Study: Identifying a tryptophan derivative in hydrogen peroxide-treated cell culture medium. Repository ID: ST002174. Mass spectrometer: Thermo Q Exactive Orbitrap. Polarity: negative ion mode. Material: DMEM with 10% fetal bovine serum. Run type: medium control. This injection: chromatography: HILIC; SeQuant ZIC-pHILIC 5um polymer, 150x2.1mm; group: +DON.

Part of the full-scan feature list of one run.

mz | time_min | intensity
292.0722 | 10.53 | 1.1e7
242.0796 | 10.53 | 4.8e6
312.1315 | 10.53 | 5.3e5
96.9857 | 10.53 | 2.7e5
97.9720 | 10.53 | 2.6e5
549.1763 | 10.53 | 2.3e5
96.9509 | 10.53 | 2.2e5
215.0321 | 10.56 | 4.6e7
170.8324 | 10.56 | 1.5e6
168.8354 | 10.56 | 9.9e5
174.8282 | 10.56 | 3.0e5
75.0076 | 10.59 | 7.8e5
134.8638 | 10.59 | 3.8e5
134.8936 | 10.59 | 2.2e5
318.0959 | 10.62 | 1.2e7
171.0055 | 10.62 | 7.2e6
256.0953 | 10.62 | 1.9e6
197.0214 | 10.62 | 1.5e6
367.1054 | 10.62 | 1.0e6
132.8668 | 10.62 | 6.9e5
226.0481 | 10.62 | 2.9e5
115.0390 | 10.62 | 2.6e5
366.1091 | 10.62 | 2.3e5
118.0498 | 10.68 | 5.4e6
123.0603 | 10.68 | 1.1e6
298.1143 | 10.71 | 2.7e6
303.1248 | 10.71 | 5.7e5
123.9010 | 10.71 | 4.6e5
130.0611 | 10.74 | 2.7e5
88.0393 | 10.79 | 4.9e5
165.0183 | 10.84 | 1.3e7
121.0284 | 10.84 | 3.0e6
172.9571 | 10.84 | 5.6e5
166.0535 | 10.84 | 3.2e5
92.0464 | 10.86 | 3.1e5
334.1258 | 10.88 | 2.1e5
163.0725 | 10.91 | 3.0e6
154.0612 | 10.91 | 2.4e6
139.9835 | 10.91 | 4.5e5
343.1370 | 10.93 | 3.2e5
266.0881 | 10.93 | 2.5e5
141.0159 | 10.93 | 1.9e5
179.0553 | 10.95 | 2.2e6
359.1197 | 10.95 | 9.6e5
242.0515 | 10.95 | 8.8e5
143.0340 | 10.95 | 4.2e5
89.0233 | 10.97 | 1.7e6
113.0233 | 10.97 | 1.2e6
71.0127 | 10.97 | 1.1e6
101.0233 | 10.97 | 8.5e5
119.0339 | 10.97 | 3.9e5
106.0399 | 11.00 | 2.8e6
161.0446 | 11.00 | 8.0e5
109.0396 | 11.00 | 3.5e5
145.0511 | 11.00 | 2.0e5
367.1054 | 11.02 | 1.1e6
366.1093 | 11.02 | 2.3e5
330.1421 | 11.07 | 3.3e6
325.1254 | 11.07 | 7.0e5
326.1225 | 11.07 | 4.6e5
107.0352 | 11.10 | 1.1e6
132.0557 | 11.10 | 2.7e5
150.0440 | 11.10 | 2.4e5
127.0502 | 11.10 | 2.1e5
150.0776 | 11.12 | 2.4e7
145.0609 | 11.12 | 5.5e6
146.0579 | 11.12 | 3.7e6
132.0670 | 11.12 | 9.1e5
149.0743 | 11.12 | 9.0e5
324.0440 | 11.12 | 4.2e5
323.1466 | 11.12 | 3.3e5
172.0597 | 11.15 | 5.0e5
150.1113 | 11.15 | 2.2e5
124.0063 | 11.18 | 4.5e6
151.0949 | 11.26 | 2.5e5
110.9841 | 11.30 | 2.4e5
151.0615 | 11.32 | 2.5e7
146.0450 | 11.32 | 6.6e6
149.0550 | 11.32 | 6.3e6
152.0586 | 11.32 | 6.1e6
147.0482 | 11.32 | 1.7e6
106.0683 | 11.32 | 1.4e6
133.0510 | 11.32 | 1.4e6
147.0420 | 11.32 | 1.3e6
128.0342 | 11.32 | 4.3e5
173.0438 | 11.32 | 3.6e5
105.0650 | 11.32 | 3.6e5
131.0443 | 11.32 | 3.1e5
107.0654 | 11.32 | 3.1e5
134.0481 | 11.32 | 2.7e5
102.0549 | 11.35 | 3.5e5
334.1289 | 11.35 | 2.6e5
244.0589 | 11.43 | 6.2e6
96.9685 | 11.43 | 4.4e6
182.0580 | 11.43 | 3.0e6
78.9579 | 11.43 | 7.5e5
122.9842 | 11.43 | 4.3e5
95.9607 | 11.43 | 4.0e5
152.0108 | 11.43 | 3.3e5
76.9689 | 11.54 | 3.4e5
96.9763 | 11.54 | 2.4e5
95.9790 | 11.56 | 3.6e5
137.0395 | 11.61 | 1.2e7
132.0292 | 11.61 | 2.2e6
134.0359 | 11.61 | 1.2e6
133.0263 | 11.61 | 3.7e5
136.0425 | 11.63 | 4.0e6
92.0464 | 11.63 | 7.4e5
135.0393 | 11.63 | 6.1e5
133.0325 | 11.63 | 5.6e5
91.0493 | 11.63 | 2.3e5
159.0217 | 11.63 | 1.9e5
147.0289 | 11.65 | 2.6e5
214.0480 | 11.70 | 3.4e6
171.0055 | 11.70 | 3.5e5
74.0236 | 11.72 | 7.5e5
104.0342 | 11.79 | 4.4e6
108.0412 | 11.81 | 1.6e6
278.0004 | 11.81 | 1.0e6
282.0076 | 11.84 | 3.4e5
323.0286 | 11.86 | 2.2e5
313.0444 | 11.88 | 9.2e5
210.0280 | 11.88 | 5.1e5
235.9533 | 11.93 | 3.6e5
117.0182 | 11.97 | 6.1e5
150.0390 | 11.97 | 2.0e5
152.0457 | 11.99 | 8.9e5
147.0289 | 11.99 | 6.1e5
341.1091 | 12.02 | 4.4e5
154.9465 | 12.16 | 5.0e5
232.9244 | 12.18 | 3.9e5
172.9571 | 12.20 | 3.1e6
208.9341 | 12.20 | 3.3e5
173.9567 | 12.20 | 2.8e5
105.0367 | 12.34 | 2.0e5
150.0301 | 12.36 | 7.1e5
103.0026 | 12.55 | 3.6e5
333.0595 | 12.59 | 1.0e6
170.8324 | 12.78 | 5.5e5
168.8354 | 12.78 | 3.4e5
172.8293 | 12.78 | 2.7e5
137.0266 | 12.83 | 2.9e6
133.0132 | 12.83 | 2.2e6
135.0199 | 12.83 | 7.7e5
136.0233 | 12.83 | 3.9e5
106.0399 | 12.87 | 2.5e6
107.0352 | 12.87 | 9.9e5
109.0396 | 12.87 | 3.9e5
83.0240 | 12.87 | 3.3e5
132.0557 | 12.87 | 2.4e5
145.0510 | 12.87 | 2.2e5
163.0617 | 12.87 | 2.0e5
565.0490 | 13.07 | 4.0e5
179.0553 | 13.09 | 3.9e6
215.0323 | 13.09 | 3.0e5
189.0510 | 13.18 | 2.4e5
174.9461 | 13.30 | 4.7e5
78.9579 | 13.42 | 3.3e5
259.0224 | 13.42 | 2.3e5
252.9241 | 13.44 | 2.8e5
96.9683 | 13.46 | 2.6e6
430.0978 | 13.46 | 2.6e5
434.1049 | 13.49 | 1.9e5
440.1328 | 13.51 | 4.1e5
203.9758 | 13.60 | 1.9e5
199.9687 | 13.63 | 2.7e5
270.9252 | 14.04 | 9.2e5
348.9028 | 14.04 | 3.5e5
216.9089 | 14.04 | 3.3e5
194.9361 | 14.09 | 2.7e5
621.1797 | 14.14 | 2.0e5
252.9145 | 14.20 | 4.0e5
88.9869 | 14.38 | 9.1e5
174.9366 | 14.41 | 1.1e6
96.9760 | 14.43 | 4.6e5
96.9412 | 14.45 | 3.9e5
96.9759 | 14.52 | 8.6e5
194.9753 | 14.52 | 2.5e5
292.8950 | 14.52 | 2.0e5
314.8770 | 14.54 | 2.9e5
152.9166 | 14.54 | 2.4e5
136.9390 | 14.54 | 2.4e5
96.9588 | 14.56 | 7.3e7
194.9267 | 14.56 | 3.1e7
216.9089 | 14.56 | 1.3e6
118.9409 | 14.56 | 8.4e5
195.9261 | 14.56 | 4.3e5
176.9161 | 14.56 | 4.1e5
254.8941 | 14.56 | 2.8e5
97.9583 | 14.59 | 5.0e5
96.9766 | 14.65 | 3.7e5
138.9696 | 14.69 | 2.1e5
106.0399 | 14.72 | 8.4e5
107.0352 | 14.72 | 2.8e5
96.9760 | 14.74 | 2.5e5
270.9253 | 14.76 | 7.4e5
252.9146 | 14.76 | 2.6e5
348.9028 | 14.78 | 2.3e5
106.0399 | 15.65 | 6.3e5
107.0352 | 15.65 | 2.2e5
106.0400 | 16.99 | 3.6e5
116.9275 | 17.20 | 3.9e5
194.9052 | 17.25 | 4.3e5
194.9052 | 18.03 | 5.1e5
116.9275 | 18.03 | 4.6e5
106.0400 | 18.29 | 3.6e5
112.9362 | 18.45 | 3.7e5
172.9571 | 19.00 | 2.1e6
145.0972 | 19.00 | 1.5e6
90.9703 | 19.00 | 1.3e6
74.9927 | 19.00 | 3.7e5
154.9465 | 19.00 | 3.3e5
153.1115 | 19.00 | 3.3e5
105.9348 | 19.00 | 2.3e5
106.0399 | 19.00 | 2.0e5
173.9567 | 19.00 | 1.9e5
235.9533 | 19.21 | 3.6e5
173.1035 | 20.00 | 1.6e6
183.1119 | 20.05 | 1.0e6
106.0400 | 23.40 | 5.1e5
156.9075 | 23.73 | 2.3e5
94.9918 | 23.98 | 1.0e6
146.9650 | 24.21 | 2.2e5
120.9713 | 24.26 | 2.1e5
156.9422 | 24.33 | 4.5e5
222.9144 | 24.36 | 2.6e5
180.9573 | 24.40 | 1.9e5
101.0025 | 24.43 | 3.9e5
100.9658 | 24.47 | 3.4e5
162.9975 | 24.54 | 7.1e5
184.9692 | 24.54 | 6.0e5
228.9952 | 24.54 | 5.4e5
228.9571 | 24.54 | 2.5e5
162.9591 | 24.57 | 8.3e7
140.9771 | 24.57 | 4.8e6
462.8688 | 24.57 | 2.3e6
401.3698 | 24.57 | 1.6e6
409.8864 | 24.57 | 1.0e6
546.8510 | 24.57 | 8.8e5
504.8603 | 24.57 | 8.2e5
451.8778 | 24.57 | 8.0e5
124.0005 | 24.57 | 7.2e5
493.8693 | 24.57 | 5.9e5
524.8694 | 24.57 | 5.8e5
334.9217 | 24.57 | 4.8e5
683.4409 | 24.57 | 4.3e5
390.3790 | 24.57 | 3.8e5
705.7989 | 24.57 | 2.3e5
291.8952 | 24.57 | 2.3e5
474.3615 | 24.57 | 2.2e5
379.8889 | 24.57 | 2.2e5
800.7723 | 24.57 | 2.0e5
228.9314 | 24.61 | 7.7e7
400.8679 | 24.61 | 5.2e7
294.9035 | 24.61 | 4.6e7
334.8962 | 24.61 | 3.8e7
188.9386 | 24.61 | 3.7e7
100.9845 | 24.61 | 3.6e7
347.8857 | 24.61 | 2.6e7
367.8819 | 24.61 | 2.1e7
166.9564 | 24.61 | 2.0e7
440.8606 | 24.61 | 1.3e7
184.9672 | 24.61 | 1.2e7
506.8326 | 24.61 | 1.1e7
612.7975 | 24.61 | 8.5e6
206.9493 | 24.61 | 7.8e6
272.9216 | 24.61 | 7.4e6
312.9143 | 24.61 | 4.9e6
80.0106 | 24.61 | 4.2e6
546.8256 | 24.61 | 4.2e6
356.9042 | 24.61 | 3.7e6
96.9872 | 24.61 | 2.4e6
348.3875 | 24.61 | 2.1e6
559.8152 | 24.61 | 1.9e6
718.7628 | 24.61 | 1.9e6
453.8505 | 24.61 | 1.9e6
420.8775 | 24.61 | 1.4e6
100.0005 | 24.61 | 1.4e6
930.6931 | 24.61 | 1.2e6
515.8511 | 24.61 | 1.1e6
579.8249 | 24.61 | 5.9e5
134.9721 | 24.61 | 4.2e5
354.8928 | 24.61 | 3.9e5
101.9878 | 24.61 | 3.9e5
694.8078 | 24.61 | 3.6e5
613.2997 | 24.61 | 3.6e5
630.8346 | 24.61 | 3.1e5
672.8264 | 24.61 | 2.7e5
749.7626 | 24.61 | 2.5e5
683.8164 | 24.61 | 2.5e5
886.7279 | 24.61 | 2.4e5
719.2649 | 24.61 | 2.3e5
736.7992 | 24.61 | 2.2e5
122.9417 | 24.61 | 2.2e5
754.0839 | 24.61 | 2.2e5
661.8347 | 24.61 | 2.1e5
123.9698 | 24.61 | 2.1e5
758.7554 | 24.61 | 2.1e5
74.2685 | 24.61 | 2.0e5
139.9931 | 24.61 | 2.0e5
632.8076 | 24.61 | 1.9e5
769.7721 | 24.61 | 1.9e5
144.9744 | 24.64 | 1.7e7
268.9242 | 24.64 | 1.4e7
314.8999 | 24.64 | 3.6e6
368.3838 | 24.64 | 1.8e6
665.7804 | 24.64 | 1.8e6
367.8948 | 24.64 | 1.3e6
632.7939 | 24.64 | 1.3e6
250.9395 | 24.64 | 1.1e6
295.4052 | 24.64 | 1.0e6
205.9653 | 24.64 | 9.6e5
771.7452 | 24.64 | 8.5e5
183.9832 | 24.64 | 7.4e5
165.9725 | 24.64 | 7.4e5
537.8333 | 24.64 | 7.4e5
654.7893 | 24.64 | 7.3e5
162.9220 | 24.64 | 6.8e5
621.8162 | 24.64 | 6.2e5
599.8343 | 24.64 | 4.7e5
495.8421 | 24.64 | 4.5e5
652.7910 | 24.64 | 4.5e5
420.8649 | 24.64 | 4.4e5
271.9377 | 24.64 | 4.0e5
335.3980 | 24.64 | 3.8e5
315.4015 | 24.64 | 3.7e5
246.9421 | 24.64 | 3.6e5
190.9543 | 24.64 | 3.5e5
161.9752 | 24.64 | 3.4e5
643.7979 | 24.64 | 3.2e5
877.7096 | 24.64 | 3.1e5
188.8923 | 24.64 | 2.9e5
897.7065 | 24.64 | 2.8e5
400.7244 | 24.64 | 2.8e5
432.3700 | 24.64 | 2.8e5
294.8128 | 24.64 | 2.7e5
674.7982 | 24.64 | 2.7e5
454.3523 | 24.64 | 2.5e5
387.8785 | 24.64 | 2.4e5
739.2607 | 24.64 | 2.3e5
747.7906 | 24.64 | 2.3e5
696.7817 | 24.64 | 2.2e5
772.2465 | 24.64 | 2.1e5
633.2956 | 24.64 | 2.1e5
256.9266 | 24.64 | 1.9e5
473.8597 | 24.68 | 1.6e6
325.9039 | 24.68 | 1.3e6
579.8116 | 24.68 | 1.2e6
685.7760 | 24.68 | 1.2e6
568.8336 | 24.68 | 1.1e6
738.7585 | 24.68 | 9.6e5
526.8292 | 24.68 | 8.1e5
590.8157 | 24.68 | 7.9e5
557.8426 | 24.68 | 6.7e5
610.8249 | 24.68 | 6.0e5
791.7408 | 24.68 | 5.7e5
296.9078 | 24.68 | 5.6e5
480.8533 | 24.68 | 4.6e5
908.7107 | 24.68 | 4.2e5
601.8067 | 24.68 | 3.9e5
663.8077 | 24.68 | 3.7e5
641.8253 | 24.68 | 3.3e5
401.0152 | 24.68 | 3.0e5
666.2823 | 24.68 | 2.9e5
560.3168 | 24.68 | 2.7e5
188.9865 | 24.68 | 2.7e5
335.0088 | 24.68 | 2.4e5
844.7228 | 24.68 | 2.4e5
732.0952 | 24.68 | 2.0e5
482.8783 | 24.68 | 1.9e5
580.3133 | 24.68 | 1.9e5
484.8508 | 24.71 | 5.5e6
378.8861 | 24.71 | 5.4e6
389.8773 | 24.71 | 3.7e6
824.7278 | 24.71 | 3.5e6
440.8864 | 24.71 | 3.1e6
431.8683 | 24.71 | 2.4e6
202.9520 | 24.71 | 1.7e6
295.9067 | 24.71 | 1.3e6
526.8422 | 24.71 | 9.5e5
164.9634 | 24.71 | 8.1e5
163.9625 | 24.71 | 7.7e5
402.8723 | 24.71 | 6.9e5
336.9004 | 24.71 | 6.6e5
652.8161 | 24.71 | 4.0e5
802.7455 | 24.71 | 4.0e5
588.8430 | 24.71 | 3.0e5
614.8018 | 24.71 | 2.9e5
294.9934 | 24.71 | 2.7e5
686.2773 | 24.71 | 2.2e5
335.0050 | 24.71 | 2.2e5
74.2685 | 24.71 | 2.0e5
274.9259 | 24.71 | 2.0e5
418.9049 | 24.71 | 1.9e5
527.3437 | 24.71 | 1.9e5
122.9665 | 24.74 | 2.1e7
145.9825 | 24.74 | 1.2e6
162.9962 | 24.74 | 7.7e5
228.9932 | 24.74 | 5.6e5
101.0031 | 24.74 | 4.4e5
